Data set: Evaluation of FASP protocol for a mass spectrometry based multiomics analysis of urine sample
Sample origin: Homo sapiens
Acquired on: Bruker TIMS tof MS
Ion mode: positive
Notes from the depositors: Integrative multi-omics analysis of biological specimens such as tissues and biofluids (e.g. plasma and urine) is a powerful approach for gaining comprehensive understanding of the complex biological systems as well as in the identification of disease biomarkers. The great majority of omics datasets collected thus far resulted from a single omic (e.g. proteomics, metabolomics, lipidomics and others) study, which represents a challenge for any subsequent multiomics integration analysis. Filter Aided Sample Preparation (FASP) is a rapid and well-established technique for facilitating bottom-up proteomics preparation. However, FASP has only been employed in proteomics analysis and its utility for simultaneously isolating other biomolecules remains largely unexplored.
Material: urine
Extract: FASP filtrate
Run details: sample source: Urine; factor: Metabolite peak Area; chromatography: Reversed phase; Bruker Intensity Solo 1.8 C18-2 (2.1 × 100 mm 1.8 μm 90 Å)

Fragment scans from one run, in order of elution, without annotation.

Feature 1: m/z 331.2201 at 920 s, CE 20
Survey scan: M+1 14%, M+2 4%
47.915 / 13.0, 57.068 / 92.8, 99.885 / 13.0, 109.888 / 13.0, 139.827 / 13.0, 155.157 / 13.0, 172.083 / 13.0, 180.227 / 13.0, 245.795 / 13.0, 275.264 / 13.0,
282.789 / 13.0, 314.088 / 49.3, 331.220 / 100.0

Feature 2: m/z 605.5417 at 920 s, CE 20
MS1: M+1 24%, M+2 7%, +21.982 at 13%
46.050 / 10.1, 47.002 / 10.1, 66.026 / 10.1, 78.015 / 10.1, 95.953 / 10.1, 98.021 / 10.1, 151.145 / 21.4, 205.773 / 10.1, 249.190 / 10.1, 270.193 / 10.1,
275.849 / 10.1, 290.040 / 10.1, 299.024 / 10.1, 330.362 / 10.1, 331.219 / 100.0, 380.080 / 10.1, 387.073 / 38.2, 404.457 / 10.1, 454.171 / 10.1, 485.124 / 14.6,
485.538 / 10.1, 493.319 / 29.2, 521.419 / 10.1, 522.993 / 10.1, 546.213 / 38.2, 595.915 / 10.1, 605.546 / 91.0

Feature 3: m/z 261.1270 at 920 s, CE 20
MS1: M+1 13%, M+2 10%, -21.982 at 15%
57.069 / 24.8, 74.089 / 4.2, 84.936 / 18.7, 99.049 / 19.6, 108.984 / 4.2, 112.007 / 4.2, 162.129 / 4.2, 188.104 / 8.4, 233.739 / 4.7, 240.901 / 4.2,
249.858 / 4.2, 261.127 / 100.0

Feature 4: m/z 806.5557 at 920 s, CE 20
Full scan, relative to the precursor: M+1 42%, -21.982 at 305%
67.053 / 8.4, 146.980 / 78.8, 181.025 / 8.3, 184.072 / 100.0, 267.261 / 7.9, 445.258 / 7.5, 465.228 / 7.6, 533.370 / 7.5, 575.504 / 9.4, 601.510 / 15.1,
602.512 / 16.9, 603.529 / 18.0, 604.529 / 17.2, 621.481 / 7.8, 623.493 / 12.8, 624.497 / 12.3, 625.507 / 13.6, 652.599 / 9.6, 747.481 / 10.5, 750.583 / 8.6,
758.556 / 7.8, 773.499 / 9.4, 774.917 / 9.1, 780.536 / 10.9, 781.543 / 13.1, 782.325 / 10.2, 782.545 / 8.8, 806.555 / 50.6

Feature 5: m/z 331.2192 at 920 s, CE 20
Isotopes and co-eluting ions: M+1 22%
119.851 / 2.8, 136.105 / 2.8, 194.089 / 2.8, 222.852 / 2.8, 265.778 / 2.8, 270.260 / 2.8, 281.875 / 2.8, 282.741 / 2.8, 293.928 / 2.8, 316.305 / 3.2,
331.219 / 100.0

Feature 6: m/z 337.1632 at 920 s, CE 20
45.016 / 32.0, 48.582 / 6.0, 55.052 / 23.3, 57.069 / 13.3, 57.318 / 6.0, 60.045 / 26.7, 61.040 / 100.0, 62.058 / 30.0, 65.631 / 6.0, 67.968 / 6.0,
69.068 / 28.0, 78.780 / 6.0, 79.496 / 6.0, 133.101 / 37.3, 145.066 / 18.7, 156.135 / 32.0, 185.010 / 36.0, 220.978 / 8.0, 221.002 / 8.7, 223.124 / 20.0,
224.280 / 6.0, 250.248 / 41.3, 256.262 / 13.3, 321.315 / 30.0

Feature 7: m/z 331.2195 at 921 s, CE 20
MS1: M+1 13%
57.068 / 6.7, 75.993 / 6.0, 88.952 / 6.0, 110.102 / 20.8, 111.091 / 6.0, 150.033 / 26.9, 151.941 / 19.5, 155.910 / 6.0, 245.209 / 6.0, 260.186 / 6.0,
292.809 / 6.0, 331.221 / 100.0

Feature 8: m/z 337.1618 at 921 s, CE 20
45.033 / 59.6, 49.908 / 9.6, 58.072 / 62.7, 61.039 / 100.0, 79.058 / 57.5, 81.083 / 34.0, 83.735 / 9.6, 93.485 / 9.6, 94.026 / 9.6, 95.004 / 9.6,
95.747 / 9.6, 112.967 / 9.6, 122.777 / 9.6, 152.428 / 9.6, 156.978 / 30.9, 159.824 / 9.6, 170.992 / 23.4, 174.988 / 55.3, 176.253 / 9.6, 184.072 / 52.1,
201.021 / 41.5, 221.127 / 54.2, 226.096 / 9.6, 263.195 / 45.8, 286.810 / 9.6, 316.328 / 9.6, 316.949 / 9.6, 334.379 / 9.6

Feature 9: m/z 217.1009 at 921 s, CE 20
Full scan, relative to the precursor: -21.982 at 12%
134.106 / 100.0, 147.148 / 14.8, 183.943 / 14.8, 186.784 / 14.8, 217.099 / 68.8

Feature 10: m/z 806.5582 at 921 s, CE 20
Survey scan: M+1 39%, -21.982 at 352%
71.071 / 7.5, 107.082 / 5.5, 110.102 / 5.6, 124.999 / 12.6, 146.979 / 62.4, 147.983 / 5.9, 184.071 / 100.0, 185.075 / 13.3, 187.007 / 8.4, 443.248 / 6.3,
599.490 / 7.3, 601.507 / 10.0, 621.476 / 5.6, 623.467 / 5.2, 623.495 / 21.0, 624.498 / 11.1, 624.561 / 6.4, 624.583 / 6.3, 625.497 / 9.1, 625.515 / 7.0,
652.596 / 6.4, 720.445 / 5.3, 723.490 / 5.3, 747.475 / 8.4, 780.541 / 13.7, 791.606 / 6.2, 804.535 / 12.6, 806.555 / 71.6

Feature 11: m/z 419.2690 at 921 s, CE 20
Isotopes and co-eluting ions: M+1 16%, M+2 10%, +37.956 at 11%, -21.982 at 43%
47.912 / 2.2, 53.902 / 2.2, 106.988 / 9.4, 115.051 / 11.1, 147.868 / 2.2, 155.007 / 7.7, 170.991 / 6.7, 178.060 / 2.2, 183.827 / 2.2, 184.071 / 15.2,
195.015 / 11.6, 199.023 / 10.1, 227.003 / 11.3, 228.936 / 10.6, 231.192 / 6.3, 247.098 / 12.0, 249.905 / 2.2, 290.240 / 2.2, 347.848 / 2.2, 351.180 / 8.2,
405.830 / 2.4, 419.271 / 100.0

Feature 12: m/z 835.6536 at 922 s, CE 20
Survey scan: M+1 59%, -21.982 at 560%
146.979 / 48.1, 184.070 / 99.3, 263.234 / 15.2, 265.255 / 11.1, 267.263 / 19.4, 612.596 / 18.7, 620.014 / 11.4, 650.504 / 11.1, 651.524 / 24.6, 652.586 / 67.1,
652.622 / 12.1, 653.593 / 67.1, 654.619 / 24.2, 661.937 / 13.1, 681.498 / 12.1, 692.916 / 13.5, 708.588 / 16.3, 721.462 / 12.1, 722.474 / 11.4, 728.557 / 14.2,
775.502 / 17.7, 776.583 / 54.0, 777.572 / 20.4, 779.604 / 11.4, 782.527 / 15.9, 786.573 / 12.5, 833.568 / 11.8, 835.651 / 100.0

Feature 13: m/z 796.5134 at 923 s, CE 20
40.961 / 5.9, 55.054 / 6.3, 71.071 / 6.2, 134.102 / 6.6, 146.981 / 21.1, 162.952 / 8.5, 163.052 / 6.0, 184.070 / 100.0, 185.072 / 6.8, 203.005 / 5.8,
531.318 / 8.6, 543.366 / 5.9, 597.478 / 14.9, 603.520 / 9.8, 604.606 / 6.0, 624.555 / 7.5, 626.573 / 9.4, 650.510 / 6.2, 652.599 / 7.2, 653.596 / 7.7,
758.553 / 11.7, 760.561 / 6.4, 780.539 / 20.4, 781.540 / 11.7, 782.557 / 8.8, 783.566 / 8.1, 794.594 / 18.9, 796.515 / 42.7

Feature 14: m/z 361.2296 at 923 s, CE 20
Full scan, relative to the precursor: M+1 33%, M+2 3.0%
54.029 / 3.8, 93.005 / 3.8, 117.993 / 3.8, 184.888 / 17.3, 189.791 / 3.8, 213.143 / 3.8, 237.190 / 3.8, 244.995 / 3.8, 252.181 / 3.8, 255.743 / 3.8,
300.159 / 8.4, 341.034 / 3.8, 361.231 / 100.0

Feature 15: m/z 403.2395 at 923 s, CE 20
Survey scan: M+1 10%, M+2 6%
45.051 / 8.6, 62.919 / 8.6, 73.970 / 8.6, 115.973 / 21.9, 134.029 / 16.2, 184.020 / 16.2, 186.218 / 28.6, 198.812 / 8.6, 211.000 / 8.6, 223.089 / 23.8,
224.078 / 8.6, 237.239 / 31.4, 262.245 / 25.7, 264.270 / 27.6, 270.040 / 33.3, 295.096 / 28.6, 313.093 / 8.6, 383.323 / 8.6, 403.236 / 100.0

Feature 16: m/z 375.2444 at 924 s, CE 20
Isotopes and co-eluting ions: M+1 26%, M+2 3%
100.099 / 2.1, 165.036 / 2.1, 170.081 / 2.1, 170.968 / 2.1, 230.805 / 2.1, 252.236 / 2.1, 301.020 / 2.1, 343.809 / 2.1, 352.890 / 2.1, 375.245 / 100.0

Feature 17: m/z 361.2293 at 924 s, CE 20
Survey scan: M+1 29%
53.037 / 11.4, 60.080 / 11.9, 102.937 / 2.1, 184.089 / 2.4, 212.854 / 2.1, 259.846 / 2.1, 295.310 / 2.1, 314.190 / 2.1, 326.244 / 2.1, 338.346 / 2.1,
361.229 / 100.0

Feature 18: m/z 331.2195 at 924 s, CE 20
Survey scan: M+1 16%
75.026 / 34.5, 167.940 / 43.6, 199.868 / 44.6, 201.855 / 30.9, 225.261 / 8.2, 240.255 / 40.9, 293.928 / 8.2, 312.268 / 49.1, 322.355 / 8.2, 331.220 / 100.0

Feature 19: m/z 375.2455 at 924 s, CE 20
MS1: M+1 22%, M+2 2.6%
126.856 / 1.4, 190.047 / 4.8, 271.111 / 6.6, 307.812 / 1.4, 309.278 / 1.4, 351.115 / 4.9, 369.443 / 1.4, 375.245 / 100.0

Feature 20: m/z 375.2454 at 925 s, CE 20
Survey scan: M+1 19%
45.033 / 7.3, 187.993 / 1.3, 289.949 / 1.3, 352.176 / 1.3, 375.245 / 100.0

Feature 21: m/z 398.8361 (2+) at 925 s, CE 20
41.038 / 27.0, 45.033 / 67.5, 46.064 / 11.0, 54.985 / 13.6, 55.055 / 21.8, 57.070 / 40.0, 60.080 / 10.1, 60.088 / 12.1, 71.073 / 9.7, 71.085 / 12.1,
86.095 / 10.3, 86.103 / 6.8, 102.925 / 11.6, 112.012 / 12.7, 121.066 / 12.7, 121.097 / 11.0, 124.998 / 23.5, 165.088 / 10.8, 177.110 / 13.6, 184.071 / 100.0,
212.997 / 6.6, 262.251 / 28.3, 264.273 / 9.9, 265.270 / 17.1, 338.203 / 7.0, 355.376 / 8.1, 401.196 / 8.6, 428.281 / 7.9

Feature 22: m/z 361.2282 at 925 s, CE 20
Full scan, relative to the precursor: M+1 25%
61.042 / 11.0, 61.934 / 3.3, 67.064 / 3.0, 97.874 / 3.0, 98.983 / 22.0, 101.987 / 3.0, 103.857 / 3.0, 118.924 / 3.0, 122.853 / 3.0, 157.863 / 3.0,
186.055 / 3.0, 262.786 / 3.0, 263.987 / 3.0, 265.050 / 3.0, 282.007 / 3.0, 328.274 / 3.0, 330.139 / 3.0, 361.230 / 100.0

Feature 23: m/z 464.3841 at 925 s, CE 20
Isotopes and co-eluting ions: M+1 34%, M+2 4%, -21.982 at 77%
87.020 / 3.3, 96.003 / 3.3, 136.046 / 18.7, 153.038 / 3.3, 197.010 / 15.7, 198.048 / 3.3, 225.851 / 3.3, 306.939 / 19.0, 321.357 / 3.3, 324.911 / 3.3,
328.132 / 3.3, 347.098 / 3.3, 360.889 / 3.3, 387.076 / 14.3, 396.763 / 15.7, 426.220 / 12.5, 428.189 / 12.5, 428.336 / 3.3, 464.384 / 100.0

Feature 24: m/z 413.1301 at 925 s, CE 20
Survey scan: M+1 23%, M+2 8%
43.054 / 21.6, 46.068 / 43.8, 90.967 / 14.0, 109.100 / 22.2, 115.156 / 5.3, 121.063 / 6.4, 133.084 / 21.1, 142.937 / 100.0, 144.930 / 28.7, 144.941 / 17.5,
176.157 / 5.3, 184.070 / 49.7, 257.210 / 22.2, 274.138 / 8.2, 274.160 / 9.4, 278.206 / 28.7, 307.994 / 15.2, 360.889 / 5.3, 366.405 / 10.5, 381.715 / 5.3,
396.932 / 5.3, 413.130 / 23.4

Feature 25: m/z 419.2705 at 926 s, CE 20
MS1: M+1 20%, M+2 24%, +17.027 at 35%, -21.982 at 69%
63.890 / 3.0, 67.054 / 18.7, 132.108 / 3.3, 149.021 / 8.3, 155.010 / 27.0, 155.067 / 9.3, 166.062 / 11.0, 170.989 / 18.7, 247.245 / 9.0, 257.209 / 11.7,
282.741 / 3.0, 287.082 / 12.3, 321.142 / 13.0, 378.018 / 3.0, 419.274 / 100.0

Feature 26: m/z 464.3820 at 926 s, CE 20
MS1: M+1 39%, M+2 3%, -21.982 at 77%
44.049 / 5.9, 68.064 / 1.3, 87.029 / 1.3, 195.921 / 3.5, 200.923 / 1.3, 211.087 / 1.3, 244.089 / 2.1, 250.860 / 1.3, 337.157 / 2.9, 369.105 / 5.3,
376.046 / 1.3, 377.186 / 4.0, 387.050 / 4.3, 410.808 / 10.6, 412.718 / 1.3, 456.744 / 6.4, 464.383 / 100.0

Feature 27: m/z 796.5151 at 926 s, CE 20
40.960 / 6.4, 71.071 / 8.6, 124.998 / 4.6, 146.979 / 7.3, 163.959 / 5.3, 184.071 / 100.0, 185.075 / 10.8, 250.250 / 6.8, 366.136 / 5.1, 426.201 / 6.5,
528.466 / 4.9, 554.509 / 4.2, 575.490 / 4.2, 597.479 / 7.9, 598.482 / 6.5, 604.521 / 6.3, 652.589 / 7.5, 737.441 / 7.3, 738.445 / 5.3, 750.506 / 5.7,
758.566 / 5.5, 775.507 / 6.0, 780.540 / 27.7, 781.543 / 15.2, 783.568 / 8.0, 784.566 / 13.7, 794.597 / 6.5, 796.516 / 35.8

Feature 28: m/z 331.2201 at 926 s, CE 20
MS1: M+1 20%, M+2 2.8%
55.053 / 82.4, 57.011 / 17.6, 78.985 / 33.3, 126.977 / 52.9, 168.148 / 17.6, 212.244 / 17.6, 218.867 / 100.0, 231.972 / 17.6, 241.880 / 17.6, 299.995 / 17.6,
304.888 / 17.6, 326.858 / 17.6, 331.223 / 84.3

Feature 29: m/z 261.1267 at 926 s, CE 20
41.037 / 47.9, 116.050 / 46.9, 128.058 / 40.8, 128.146 / 9.2, 164.104 / 57.1, 185.778 / 9.2, 219.248 / 9.2, 247.113 / 26.5, 261.128 / 100.0

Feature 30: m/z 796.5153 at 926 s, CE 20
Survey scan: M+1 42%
55.053 / 5.7, 71.073 / 4.6, 146.979 / 14.3, 184.071 / 100.0, 185.074 / 14.3, 370.356 / 4.5, 441.232 / 5.3, 478.334 / 5.2, 496.228 / 4.4, 521.276 / 6.3,
556.491 / 5.7, 575.498 / 4.7, 577.509 / 6.0, 598.487 / 4.8, 622.765 / 4.8, 626.575 / 5.7, 627.583 / 5.0, 706.048 / 5.4, 732.088 / 5.7, 751.573 / 4.3,
758.565 / 5.0, 780.542 / 12.3, 781.541 / 9.2, 782.568 / 9.0, 786.590 / 7.8, 787.598 / 5.0, 794.591 / 9.2, 796.516 / 16.9
